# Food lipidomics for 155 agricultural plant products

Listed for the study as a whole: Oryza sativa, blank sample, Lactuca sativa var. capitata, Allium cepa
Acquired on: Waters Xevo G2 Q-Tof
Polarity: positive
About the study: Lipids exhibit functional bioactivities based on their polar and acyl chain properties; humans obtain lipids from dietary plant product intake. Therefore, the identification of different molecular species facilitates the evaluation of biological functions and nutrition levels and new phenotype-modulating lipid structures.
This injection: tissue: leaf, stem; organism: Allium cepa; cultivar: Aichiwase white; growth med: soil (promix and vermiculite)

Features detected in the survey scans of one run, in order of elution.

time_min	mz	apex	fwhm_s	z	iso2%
9.04	191.181	6.0e2	4	-	-
9.04	783.575	4.2e2	9	-	-
9.04	940.847	3.7e2	3	-	-
9.04	688.500	2.8e2	3	-	-
9.04	1022.895	1.6e3	6	-	-
9.04	536.436	1.4e3	9	-	-
9.04	411.380	5.5e2	3	-	-
9.04	1065.936	4.0e2	3	-	-
9.04	111.093	3.1e2	6	-	-
9.04	795.693	2.8e2	4	-	-
9.05	190.958	6.7e2	4	-	-
9.05	748.681	6.1e2	3	-	-
9.05	720.666	5.9e2	2	-	-
9.05	758.572	5.8e2	3	1	-
9.05	941.829	3.6e2	4	-	-
9.05	783.556	3.5e2	2	-	-
9.05	1064.917	2.8e2	5	-	-
9.05	149.928	6.8e2	4	-	-
9.05	241.198	5.3e2	2	-	-
9.05	199.168	4.8e2	1	-	-
9.05	338.344	3.4e2	5	-	-
9.05	882.607	2.8e2	3	-	-
9.06	747.671	7.6e2	3	-	-
9.06	1395.261	4.8e2	2	-	-
9.06	733.649	4.7e2	1	-	-
9.06	734.689	4.6e2	2	-	-
9.06	797.518	4.6e2	4	1	-
9.06	873.568	4.3e2	2	-	-
9.06	782.553	3.6e2	3	-	-
9.06	177.164	3.1e2	4	-	-
9.06	872.581	8.9e2	6	1	-
9.06	890.820	6.8e2	4	-	-
9.06	427.377	3.3e2	2	-	-
9.06	125.106	3.3e2	2	-	-
9.06	712.599	2.8e2	2	-	-
9.07	188.957	7.2e2	4	-	-
9.07	795.521	3.0e2	5	-	-
9.07	708.651	9.4e2	3	-	-
9.07	722.745	8.6e2	3	-	-
9.07	778.734	4.5e2	4	-	-
9.07	795.504	4.0e2	2	-	-
9.07	738.723	3.6e2	2	-	-
9.07	907.763	2.7e2	2	-	-
9.07	748.669	1.1e3	1	-	-
9.07	714.506	9.5e2	9	1	-
9.07	1024.916	4.5e2	2	-	-
9.07	990.849	4.2e2	2	-	-
9.07	1382.248	3.0e2	2	-	-
9.07	149.131	2.9e2	2	-	-
9.08	944.863	6.3e2	2	-	-
9.08	203.176	4.9e2	8	-	-
9.08	750.772	2.9e2	6	-	-
9.08	904.810	8.6e2	2	-	-
9.08	970.875	7.4e2	2	-	-
9.08	190.957	6.5e2	2	-	-
9.08	944.851	3.8e2	4	-	-
9.08	167.032	3.7e2	4	-	-
9.08	111.096	3.6e2	2	-	-
9.08	241.202	3.2e2	2	-	-
9.08	299.275	3.1e2	3	-	-
9.09	871.575	1.5e3	30	-	-
9.09	891.819	4.5e2	4	-	-
9.09	1024.896	3.5e2	2	-	-
9.09	782.591	3.1e2	7	-	-
9.09	781.740	2.7e2	5	-	-
9.09	391.285	1.4e3	2	-	-
9.09	758.565	8.5e2	2	-	-
9.09	748.711	4.5e2	2	-	-
9.09	716.528	4.4e2	3	-	-
9.09	695.438	3.4e2	3	-	-
9.10	737.754	7.7e2	3	-	-
9.10	931.863	6.0e2	3	1	-
9.10	1034.861	4.7e2	1	-	-
9.10	934.791	3.8e2	5	-	-
9.10	188.960	8.9e2	8	-	-
9.10	872.568	7.1e2	4	-	-
9.10	1249.068	5.8e2	4	-	-
9.10	191.178	4.8e2	2	-	-
9.10	392.294	3.4e2	9	-	-
9.11	969.861	1.2e3	4	-	-
9.11	693.613	5.2e2	2	-	-
9.11	1023.885	4.7e2	3	-	-
9.11	171.145	3.3e2	7	-	-
9.11	890.791	3.3e2	8	-	-
9.11	536.432	1.4e3	5	-	-
9.11	971.870	4.5e2	3	-	-
9.11	759.560	4.3e2	2	-	-
9.11	894.568	3.8e2	4	-	-
9.11	199.174	3.6e2	4	-	-
9.11	130.053	3.6e2	4	-	-
9.11	691.500	3.1e2	6	-	-
9.11	738.753	3.0e2	3	-	-
9.11	712.697	2.8e2	5	1	-
9.12	893.537	7.0e2	22	-	-
9.12	279.163	4.1e2	9	-	-
9.12	1071.748	3.7e2	5	-	-
9.12	1007.903	3.3e2	3	-	-
9.13	736.752	1.2e3	6	-	-
9.13	983.840	5.9e2	3	-	-
9.13	782.558	5.2e2	3	-	-
9.14	1108.984	3.6e2	6	-	-
9.14	777.789	3.3e2	5	-	-
9.14	873.567	2.9e2	8	-	-
9.15	1094.927	8.5e2	6	-	-
9.15	1108.948	5.3e2	9	-	-
9.15	984.817	4.4e2	6	-	-
9.15	1048.903	4.1e2	10	-	-
9.15	982.858	3.4e2	8	-	-
9.15	1095.969	3.0e2	7	1	-
9.16	741.714	6.9e2	8	-	-
9.16	1006.902	5.4e2	3	-	-
9.16	922.654	3.4e2	8	-	-
9.17	714.511	8.4e2	14	-	-
9.17	1007.870	5.2e2	6	-	-
9.17	1351.381	3.5e2	7	-	-
9.17	835.728	3.0e2	7	-	-
9.18	871.799	1.1e3	8	-	-
9.18	383.366	8.8e2	9	-	-
9.18	919.672	8.3e2	6	-	-
9.18	920.652	6.4e2	8	-	-
9.18	738.713	5.8e2	7	-	-
9.18	1023.896	5.1e2	7	-	-
9.18	630.601	4.1e2	8	-	-
9.18	872.832	4.0e2	8	-	-
9.18	1063.903	3.5e2	3	-	-
9.18	1352.363	3.4e2	8	-	-
9.18	999.798	3.3e2	11	-	-
9.21	872.800	1.2e3	6	-	-
9.21	149.024	1.1e3	20	-	-
9.21	997.791	8.7e2	6	-	-
9.21	852.794	6.7e2	9	-	-
9.21	613.571	4.9e2	7	-	-
9.21	680.645	4.3e2	7	-	-
9.21	365.319	3.9e2	7	-	-
9.21	873.787	3.6e2	7	-	-
9.21	630.583	3.5e2	7	-	-
9.21	631.587	3.0e2	7	-	-
9.23	740.707	9.5e2	6	-	-
9.23	852.779	4.5e2	6	-	-
9.23	411.401	3.6e2	9	-	-
9.23	1062.896	2.8e2	6	-	-
9.24	1082.713	7.4e2	6	-	-
9.24	919.620	5.7e2	7	-	-
9.24	1108.918	4.1e2	7	-	-
9.24	1036.861	3.8e2	7	-	-
9.24	994.736	3.8e2	3	-	-
9.25	748.605	1.4e3	9	-	-
9.25	1083.697	1.1e3	3	-	-
9.25	1084.725	7.9e2	8	-	-
9.25	593.615	6.2e2	6	-	-
9.25	906.890	4.9e2	3	-	-
9.25	611.657	4.1e2	7	-	-
9.25	976.790	3.8e2	6	-	-
9.25	975.805	3.2e2	8	-	-
9.26	483.492	7.4e2	4	-	-
9.26	593.626	6.3e2	7	-	-
9.26	395.371	3.8e2	5	-	-
9.26	689.616	3.1e2	7	-	-
9.27	1081.726	9.1e2	5	-	-
9.27	690.504	8.2e2	15	1	-
9.27	872.579	7.6e2	11	1	-
9.27	688.500	4.3e2	3	-	-
9.27	708.663	3.0e2	8	-	-
9.28	610.649	1.0e3	3	-	-
9.28	167.034	3.1e2	6	-	-
9.28	749.613	3.1e2	9	-	-
9.29	1083.718	9.1e2	3	-	-
9.29	190.959	6.5e2	16	-	-
9.29	831.713	4.0e2	3	-	-
9.29	692.646	2.9e2	4	-	-
9.30	424.400	9.0e2	5	-	-
9.30	715.512	4.8e2	7	-	-
9.31	747.764	4.6e2	3	-	-
9.31	697.481	2.8e2	3	-	-
9.32	147.932	8.4e2	21	-	-
9.32	715.500	4.8e2	1	-	-
9.32	338.345	3.7e2	5	-	-
9.32	689.496	3.4e2	5	-	-
9.32	894.537	6.9e2	4	-	-
9.32	737.757	6.8e2	6	-	-
9.32	783.554	4.5e2	3	-	-
9.33	188.959	8.3e2	6	-	-
9.33	782.562	6.0e2	16	-	-
9.33	392.286	4.4e2	11	-	-
9.33	1083.741	4.3e2	2	-	-
9.34	764.788	7.9e2	8	1	35
9.34	872.582	6.0e2	5	-	-
9.34	747.752	4.7e2	6	-	-
9.34	806.816	3.7e2	3	-	-
9.34	129.101	2.8e2	5	-	-
9.34	943.853	2.8e2	4	-	-
9.34	536.437	1.3e3	12	-	-
9.34	736.756	1.2e3	4	-	-
9.34	170.129	1.1e3	7	-	-
9.35	714.497	8.3e2	6	-	-
9.35	716.534	4.7e2	7	1	-
9.35	688.477	4.4e2	8	-	-
9.37	690.509	8.8e2	11	-	-
9.37	735.681	8.0e2	5	-	-
9.37	1372.326	7.3e2	4	-	-
